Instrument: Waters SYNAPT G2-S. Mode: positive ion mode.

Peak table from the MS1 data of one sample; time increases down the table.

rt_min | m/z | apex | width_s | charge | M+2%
23.76 | 612.175 | 7.7e2 | 3 | - | -
23.76 | 801.692 | 7.2e2 | 9 | - | -
23.77 | 521.528 | 6.2e2 | 10 | - | -
23.77 | 272.258 | 6.0e2 | 13 | - | -
23.78 | 493.526 | 6.1e2 | 3 | - | -
23.79 | 469.323 | 6.6e2 | 6 | - | -
23.80 | 673.552 | 8.0e2 | 22 | - | -
23.80 | 832.247 | 8.0e2 | 3 | - | -
23.80 | 164.043 | 6.7e2 | 3 | - | -
23.80 | 604.603 | 6.2e2 | 9 | - | -
23.80 | 480.481 | 6.2e2 | 3 | - | -
23.81 | 695.538 | 1.2e3 | 11 | - | -
23.81 | 507.514 | 7.2e2 | 3 | - | -
23.81 | 536.156 | 6.6e2 | 3 | - | -
23.81 | 480.484 | 8.0e2 | 34 | - | -
23.81 | 384.334 | 7.2e2 | 8 | - | -
23.82 | 833.248 | 8.7e2 | 3 | - | -
23.82 | 613.177 | 6.2e2 | 5 | - | -
23.83 | 682.595 | 8.1e2 | 16 | - | -
23.83 | 656.590 | 8.4e2 | 3 | - | -
23.83 | 816.708 | 6.9e2 | 5 | - | -
23.84 | 657.581 | 7.8e2 | 13 | - | -
23.84 | 305.301 | 7.3e2 | 3 | - | -
23.86 | 329.316 | 7.9e2 | 4 | - | -
23.86 | 815.708 | 1.2e3 | 3 | - | -
23.86 | 451.492 | 6.3e2 | 3 | - | -
23.87 | 465.506 | 1.2e3 | 2 | - | -
23.87 | 305.305 | 7.1e2 | 8 | - | -
23.87 | 450.790 | 6.0e2 | 4 | - | -
23.87 | 343.295 | 1.1e3 | 30 | - | -
23.90 | 519.513 | 6.0e2 | 11 | - | -
23.90 | 741.590 | 6.0e2 | 8 | - | -
23.91 | 355.070 | 9.5e2 | 13 | - | -
23.91 | 834.240 | 7.9e2 | 7 | - | -
23.98 | 361.365 | 8.3e2 | 7 | - | -
23.99 | 535.541 | 6.0e2 | 20 | - | -
24.00 | 711.516 | 1.2e3 | 4 | 1 | -
24.00 | 832.230 | 1.1e3 | 3 | - | -
24.00 | 787.671 | 8.0e2 | 4 | - | -
24.00 | 456.314 | 1.0e3 | 16 | - | -
24.00 | 788.666 | 7.3e2 | 14 | - | -
24.03 | 458.474 | 7.0e2 | 3 | - | -
24.03 | 802.676 | 9.8e2 | 8 | - | -
24.03 | 814.681 | 9.0e2 | 22 | - | -
24.04 | 533.521 | 6.2e2 | 4 | - | -
24.05 | 481.817 | 1.0e3 | 7 | - | -
24.06 | 487.490 | 7.0e2 | 3 | - | -
24.07 | 457.273 | 8.3e2 | 2 | - | -
24.08 | 692.593 | 7.7e2 | 15 | - | -
24.08 | 712.519 | 8.1e2 | 3 | - | -
24.08 | 685.548 | 6.6e2 | 6 | - | -
24.11 | 506.497 | 6.7e2 | 12 | - | -
24.11 | 422.470 | 8.9e2 | 9 | - | -
24.12 | 813.688 | 1.3e3 | 8 | - | -
24.13 | 533.526 | 7.8e2 | 10 | - | -
24.13 | 456.315 | 1.2e3 | 13 | - | -
24.13 | 433.330 | 1.0e3 | 42 | - | -
24.13 | 480.520 | 7.0e2 | 13 | - | -
24.13 | 600.428 | 6.2e2 | 11 | - | -
24.21 | 657.589 | 7.2e2 | 7 | - | -
24.21 | 713.510 | 6.1e2 | 12 | - | -
24.21 | 661.540 | 6.0e2 | 9 | - | -
24.21 | 815.707 | 1.2e3 | 9 | - | -
24.21 | 712.506 | 8.0e2 | 6 | - | -
24.21 | 297.045 | 6.3e2 | 18 | - | -
24.21 | 708.609 | 6.2e2 | 8 | - | -
24.22 | 815.683 | 1.0e3 | 1 | - | -
24.23 | 419.315 | 5.9e2 | 16 | - | -
24.24 | 413.261 | 6.3e2 | 8 | - | -
24.29 | 255.231 | 6.6e2 | 5 | - | -
24.29 | 472.286 | 6.1e2 | 4 | - | -
24.30 | 802.686 | 7.0e2 | 17 | - | -
24.30 | 661.530 | 6.8e2 | 15 | - | -
24.32 | 361.365 | 8.5e2 | 13 | - | -
24.32 | 457.273 | 1.2e3 | 3 | - | -
24.32 | 501.463 | 8.3e2 | 5 | - | -
24.32 | 367.337 | 8.3e2 | 2 | - | -
24.32 | 507.512 | 7.1e2 | 8 | - | -
24.32 | 692.578 | 6.8e2 | 2 | - | -
24.33 | 296.295 | 6.8e2 | 8 | - | -
24.33 | 561.557 | 6.1e2 | 7 | - | -
24.33 | 355.071 | 7.6e2 | 2 | - | -
24.33 | 227.201 | 1.1e3 | 21 | - | -
24.33 | 370.352 | 9.7e2 | 8 | - | -
24.33 | 604.598 | 8.0e2 | 8 | - | -
24.33 | 611.191 | 7.2e2 | 2 | - | -
24.34 | 835.240 | 7.6e2 | 8 | - | -
24.34 | 533.525 | 8.5e2 | 11 | - | -
24.34 | 801.691 | 8.1e2 | 3 | - | -
24.34 | 657.581 | 8.0e2 | 14 | - | -
24.35 | 286.311 | 8.8e2 | 2 | - | -
24.35 | 802.672 | 7.4e2 | 3 | - | -
24.35 | 803.641 | 6.0e2 | 3 | - | -
24.35 | 335.124 | 6.0e2 | 11 | - | -
24.35 | 834.230 | 9.9e2 | 3 | - | -
24.38 | 527.477 | 9.0e2 | 8 | - | -
24.38 | 657.587 | 7.3e2 | 7 | - | -
24.38 | 487.484 | 6.1e2 | 11 | - | -
24.38 | 682.595 | 9.0e2 | 15 | - | -
24.39 | 329.318 | 6.2e2 | 9 | - | -
